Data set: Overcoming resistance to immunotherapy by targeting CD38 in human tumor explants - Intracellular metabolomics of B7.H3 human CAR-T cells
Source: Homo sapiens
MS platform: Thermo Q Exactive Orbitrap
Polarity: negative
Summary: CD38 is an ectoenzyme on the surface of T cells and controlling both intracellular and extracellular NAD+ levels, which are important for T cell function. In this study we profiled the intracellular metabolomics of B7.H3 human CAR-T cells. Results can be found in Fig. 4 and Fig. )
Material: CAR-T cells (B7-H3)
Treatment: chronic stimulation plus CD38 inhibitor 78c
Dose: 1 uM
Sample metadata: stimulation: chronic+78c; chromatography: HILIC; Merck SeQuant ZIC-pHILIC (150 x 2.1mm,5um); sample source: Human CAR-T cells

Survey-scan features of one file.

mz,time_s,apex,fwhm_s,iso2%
310.901,529,2.3e5,5,-
380.905,529,2.2e5,5,-
259.056,529,2.1e5,5,-
220.993,529,1.9e5,5,-
319.006,530,1.5e6,6,-
209.934,530,1.4e6,9,-
390.981,530,1.2e6,8,-
162.070,530,1.0e6,6,-
308.098,530,8.9e5,7,-
276.931,530,8.5e5,9,-
244.022,530,8.1e5,6,-
170.093,530,8.0e5,11,-
283.029,530,8.0e5,12,-
234.061,530,6.9e5,15,-
291.082,530,6.7e5,7,-
228.009,530,6.4e5,18,-
329.922,530,6.2e5,12,-
364.118,530,5.4e5,6,-
230.066,530,5.0e5,23,-
361.007,530,4.8e5,8,-
293.997,530,4.4e5,10,-
278.014,530,4.4e5,5,-
363.085,530,4.4e5,7,-
257.924,530,4.3e5,10,-
212.928,530,4.0e5,8,-
162.076,530,4.0e5,7,-
318.010,530,3.6e5,7,-
130.062,530,3.4e5,10,-
168.030,530,3.3e5,11,-
158.045,530,3.2e5,8,-
207.051,530,3.2e5,8,-
74.025,530,3.1e5,12,-
283.069,530,2.9e5,5,-
246.019,530,2.7e5,5,-
301.067,530,2.5e5,21,-
352.027,530,2.4e5,7,-
148.033,530,2.4e5,11,-
229.082,530,2.3e5,7,-
263.986,530,2.0e5,10,-
244.046,530,2.0e5,6,-
378.036,530,1.7e5,8,-
275.040,532,1.4e6,10,-
139.051,532,1.2e6,6,-
379.069,532,1.1e6,7,-
259.045,532,1.0e6,26,-
201.040,532,1.0e6,10,-
277.056,532,9.9e5,13,-
237.061,532,9.6e5,9,-
247.045,532,9.3e5,10,-
351.073,532,8.4e5,6,-
203.014,532,8.1e5,5,-
119.035,532,8.1e5,24,-
264.982,532,8.0e5,16,-
144.030,532,6.9e5,8,-
206.030,532,6.8e5,17,-
114.019,532,5.8e5,9,-
276.072,532,5.5e5,8,-
142.014,532,5.3e5,7,-
329.152,532,5.3e5,7,-
220.046,532,5.0e5,8,-
313.033,532,4.3e5,6,-
257.030,532,4.1e5,11,-
199.025,532,4.1e5,21,-
214.035,532,4.1e5,6,-
141.019,532,4.0e5,32,-
275.088,532,4.0e5,25,-
233.030,532,4.0e5,9,-
246.062,532,3.9e5,13,-
350.030,532,3.9e5,7,-
243.062,532,3.8e5,14,-
303.035,532,3.6e5,9,-
407.083,532,3.6e5,25,-
294.179,532,3.5e5,10,-
407.989,532,3.4e5,7,-
198.040,532,3.3e5,16,-
187.072,532,3.1e5,6,-
409.025,532,3.1e5,9,-
389.985,532,3.0e5,6,-
228.051,532,2.9e5,10,-
342.960,532,2.7e5,8,-
377.072,532,2.7e5,5,-
173.045,532,2.7e5,16,-
243.050,532,2.7e5,17,-
378.073,532,2.7e5,10,-
183.029,532,2.6e5,9,-
150.886,532,2.5e5,9,-
141.030,532,2.4e5,8,-
255.014,532,2.4e5,6,-
262.064,532,2.2e5,10,-
273.061,532,2.0e5,7,-
152.082,532,1.8e5,7,-
208.985,533,1.3e6,9,-
175.024,533,1.2e6,8,-
379.032,533,1.0e6,5,-
82.954,533,8.5e5,8,-
168.836,533,8.3e5,5,-
172.830,533,8.2e5,5,-
164.836,533,7.2e5,7,-
383.046,533,6.8e5,15,-
229.035,533,5.1e5,8,-
125.024,533,5.1e5,37,-
210.982,533,4.5e5,10,-
361.021,533,3.9e5,8,-
72.993,533,3.7e5,37,-
282.993,533,3.7e5,20,-
155.035,533,3.5e5,8,-
263.040,533,3.4e5,8,-
175.013,533,3.3e5,6,-
241.035,533,3.1e5,9,-
169.014,533,2.9e5,8,-
287.040,533,2.8e5,6,-
221.031,533,2.7e5,9,-
174.828,533,2.7e5,6,-
163.061,533,2.5e5,7,-
347.061,533,2.5e5,10,-
396.046,533,2.5e5,6,-
186.040,533,2.3e5,10,-
205.035,533,2.2e5,10,-
274.056,533,2.1e5,16,-
159.066,533,1.7e5,13,-
337.105,534,8.5e5,6,-
179.019,534,8.4e5,17,-
154.014,534,6.2e5,23,-
184.985,534,6.1e5,8,-
334.046,534,5.4e5,16,-
364.069,534,5.2e5,7,-
330.051,534,4.3e5,21,-
423.089,534,4.0e5,6,-
352.093,534,3.8e5,5,-
371.046,534,3.6e5,8,-
103.999,534,3.4e5,13,-
84.951,534,3.1e5,9,-
347.042,534,2.3e5,10,-
363.073,534,2.1e5,5,-
254.969,534,2.0e5,8,-
166.975,534,1.9e5,7,-
170.993,535,1.2e6,46,-
196.025,535,5.8e5,8,-
309.046,535,5.7e5,6,-
348.074,535,5.0e5,14,-
405.095,535,4.1e5,6,-
307.030,535,3.4e5,5,-
353.036,535,3.1e5,6,-
380.064,535,2.2e5,16,-
248.973,535,1.8e5,11,-
100.004,535,1.8e5,18,-
128.007,535,1.8e5,13,-
308.067,536,1.1e6,14,-
134.865,536,1.1e6,23,-
136.863,536,5.5e5,20,-
319.047,536,5.3e5,17,-
397.109,536,5.2e5,7,-
201.802,536,3.6e5,6,-
116.983,536,3.5e5,24,-
74.962,536,3.0e5,6,-
115.040,536,2.8e5,36,-
137.024,536,2.8e5,18,-
411.028,536,2.4e5,9,-
129.055,536,2.1e5,61,-
158.993,536,1.9e5,6,-
357.067,537,8.2e5,14,-
224.996,537,4.9e5,8,-
165.051,537,4.9e5,13,-
329.072,537,4.1e5,10,-
279.052,537,3.7e5,10,-
128.983,537,3.7e5,10,-
226.048,537,3.5e5,11,-
136.891,537,3.3e5,13,-
152.996,537,2.8e5,13,-
339.005,537,2.4e5,15,-
468.116,537,2.3e5,8,-
349.039,537,2.0e5,14,-
274.037,537,1.8e5,7,-
100.988,537,1.7e5,10,-
130.051,538,1.2e6,11,-
75.009,538,1.0e6,14,-
327.057,538,4.2e5,13,-
338.908,538,2.8e5,8,-
225.007,538,2.5e5,10,-
451.090,538,2.1e5,14,-
444.050,538,1.9e5,10,-
351.037,540,8.9e5,17,-
541.099,540,8.4e5,8,-
345.067,540,7.5e5,14,-
84.770,540,4.9e5,9,-
457.043,540,2.7e5,8,-
402.115,540,2.3e5,18,-
257.077,540,2.3e5,13,-
192.988,540,2.2e5,8,-
557.073,540,1.9e5,7,-
170.985,540,1.9e5,17,-
365.071,540,1.9e5,9,-
92.047,541,1.4e6,12,-
373.044,541,1.3e6,9,-
334.058,541,8.5e5,13,-
369.044,541,5.5e5,9,-
265.037,541,5.5e5,14,-
190.040,541,4.8e5,14,-
513.107,541,3.5e5,7,-
195.051,541,2.7e5,10,-
497.095,541,2.4e5,14,-
451.020,541,2.1e5,7,-
152.035,541,1.9e5,20,-
264.040,541,1.8e5,10,-
165.049,542,9.5e5,10,-
84.009,542,6.6e5,337,-
165.096,542,5.1e5,12,-
202.996,542,2.9e5,9,-
391.068,542,2.8e5,11,-
165.055,542,2.8e5,5,-
263.021,542,2.7e5,14,-
379.049,542,1.7e5,14,-
442.051,543,5.0e5,14,-
479.084,543,2.6e5,15,-
428.094,543,2.6e5,21,-
352.057,544,1.1e6,15,-
443.047,544,1.0e6,14,-
383.063,544,7.0e5,13,-
325.058,544,5.1e5,10,-
306.051,544,4.9e5,15,-
293.068,544,3.4e5,15,-
375.052,544,3.4e5,9,-
417.051,544,3.0e5,13,-
423.058,544,2.3e5,6,-
133.040,544,1.9e5,18,-
520.027,544,1.8e5,9,-
367.069,544,1.7e5,6,-
290.996,544,1.7e5,6,-
521.024,545,4.1e5,8,-
419.063,545,3.5e5,8,-
323.042,545,3.2e5,20,-
409.079,545,2.1e5,15,-
227.014,545,2.1e5,15,-
381.084,546,1.0e6,7,-
170.833,546,7.8e5,9,-
169.061,546,5.7e5,17,-
345.995,546,5.5e5,13,-
168.836,546,4.5e5,9,-
351.093,546,2.4e5,12,-
382.079,546,2.3e5,9,-
411.095,546,2.3e5,7,-
380.088,546,2.3e5,9,-
299.052,546,2.1e5,8,-
377.053,546,1.9e5,7,-
207.051,546,1.8e5,12,-
171.041,546,1.7e5,17,-
249.025,548,9.8e5,17,-
151.051,548,6.8e5,12,-
172.830,548,3.6e5,8,-
271.056,548,3.1e5,17,-
364.006,548,2.7e5,12,-
227.067,548,2.6e5,12,-
199.072,548,2.4e5,10,-
287.040,548,1.7e5,14,-
229.046,548,1.7e5,10,-
335.062,549,1.4e6,9,-
155.994,549,1.1e6,10,-
365.002,549,1.0e6,20,-
424.969,549,2.8e5,10,-
282.993,549,2.7e5,13,-
330.051,549,2.6e5,12,-
179.056,549,2.1e5,14,-
371.062,549,2.0e5,15,-
149.035,549,1.9e5,10,-
435.078,550,1.2e6,12,-
331.047,550,1.2e6,10,17
166.054,550,9.6e5,82,-
203.019,550,9.3e5,10,-
208.934,550,5.4e5,13,-
377.072,550,4.8e5,13,-
242.030,550,2.9e5,8,-
137.035,550,2.7e5,30,-
409.025,550,2.4e5,9,-
290.099,550,2.2e5,24,-
283.029,550,1.9e5,10,-
170.997,550,1.8e5,12,-
362.986,550,1.8e5,10,-
279.035,550,1.6e5,15,-
321.080,551,9.1e5,16,-
265.056,551,4.5e5,15,-
210.931,551,2.6e5,10,-
360.971,551,2.5e5,12,-
162.960,551,2.2e5,16,-
336.898,551,2.0e5,14,-
222.991,551,1.9e5,12,-
223.046,551,1.7e5,22,-
346.056,552,1.0e6,12,-
246.033,552,1.7e5,27,-
286.911,552,1.7e5,9,-
232.924,553,6.0e5,14,-
363.056,553,3.1e5,12,-
395.083,555,4.4e5,13,-
276.931,555,2.4e5,16,-
442.962,555,1.9e5,9,-
353.036,555,1.7e5,21,-
121.029,556,1.0e6,16,-
188.020,556,6.3e5,14,-
390.981,556,5.5e5,12,-
372.970,556,4.4e5,13,-
349.077,556,3.5e5,16,-
364.985,556,3.2e5,9,-
371.047,556,2.6e5,13,-
307.078,556,2.3e5,10,-
405.067,556,2.1e5,25,-
314.965,556,2.0e5,10,-
491.084,556,1.9e5,12,-
332.976,556,1.8e5,9,-
199.036,557,4.1e5,9,-
230.066,557,3.9e5,13,-
247.093,558,1.4e6,12,-
127.051,558,5.0e5,12,-
292.058,558,2.9e5,7,-
337.041,559,1.4e6,48,-
195.051,559,6.7e5,10,-
189.051,559,2.2e5,21,-
533.135,559,1.9e5,7,-
383.046,560,1.0e6,16,-
364.051,560,5.6e5,9,-
293.098,560,2.9e5,16,-
307.030,560,2.5e5,44,-
109.040,560,2.1e5,39,-
189.040,560,2.1e5,19,-
540.053,562,9.3e5,14,-
130.998,562,5.5e5,22,-
124.010,562,4.4e5,5,-
214.048,562,4.2e5,9,-
325.041,562,3.1e5,20,-
125.900,562,2.8e5,9,-
411.078,562,2.5e5,17,-
218.067,562,2.0e5,12,-
271.003,563,1.3e6,10,-
466.123,563,1.0e6,10,-
391.051,563,6.6e5,12,-
189.004,563,5.4e5,25,-
341.073,563,4.3e5,14,-
377.085,563,3.9e5,12,-
163.999,563,3.5e5,9,-
143.107,563,3.0e5,509,-
347.025,563,2.7e5,17,-
79.957,563,1.8e5,13,-
149.994,563,1.7e5,34,-
236.105,563,1.7e5,131,-
333.027,564,5.1e5,16,-
321.013,564,4.8e5,10,-
125.006,564,2.4e5,8,-
249.021,564,2.4e5,7,-
125.900,564,2.2e5,17,-
395.009,564,1.9e5,14,-
175.014,565,1.0e6,8,-
222.043,565,1.0e6,10,-
363.091,565,4.1e5,13,-
345.027,565,2.7e5,15,-
419.095,565,2.6e5,14,-
231.062,565,2.6e5,17,-
525.125,565,2.0e5,10,-
275.021,565,1.8e5,19,-
347.042,566,1.4e6,10,-
374.041,566,1.3e6,12,-
349.058,566,1.2e6,14,-
322.021,566,1.1e6,12,-
278.002,566,8.4e5,14,-
113.024,566,7.5e5,15,-
517.140,566,4.1e5,8,-
113.035,566,3.8e5,12,-
355.051,566,3.6e5,28,-
200.024,566,3.6e5,10,-
393.048,566,3.5e5,14,-
344.043,566,3.4e5,8,-
350.049,566,3.1e5,10,-
348.062,566,2.7e5,15,-
115.076,566,2.5e5,376,-
429.048,566,2.5e5,10,-
374.053,566,2.2e5,12,-
471.025,566,1.9e5,15,-
334.046,566,1.9e5,12,-
404.013,566,1.8e5,12,-
112.988,567,5.1e5,10,-
319.047,567,3.7e5,14,-
346.046,567,3.4e5,12,-
278.051,567,2.8e5,9,-
361.022,567,2.7e5,13,-
546.110,567,2.7e5,12,-
96.985,567,2.3e5,94,-
463.016,567,2.1e5,8,-
266.087,567,1.8e5,15,-
254.015,567,1.8e5,21,-
339.056,568,1.4e6,17,6
365.036,568,5.9e5,17,-
437.019,568,4.3e5,8,-
372.030,568,3.6e5,12,-
389.012,568,2.6e5,7,-
394.062,568,2.6e5,20,-
122.975,568,2.5e5,19,-
520.034,568,2.5e5,7,-
357.026,568,2.1e5,10,-
516.132,568,1.6e5,9,-
373.039,570,1.4e6,9,-
418.092,570,1.2e6,12,-
253.002,570,9.4e5,14,-
356.975,570,8.4e5,21,-
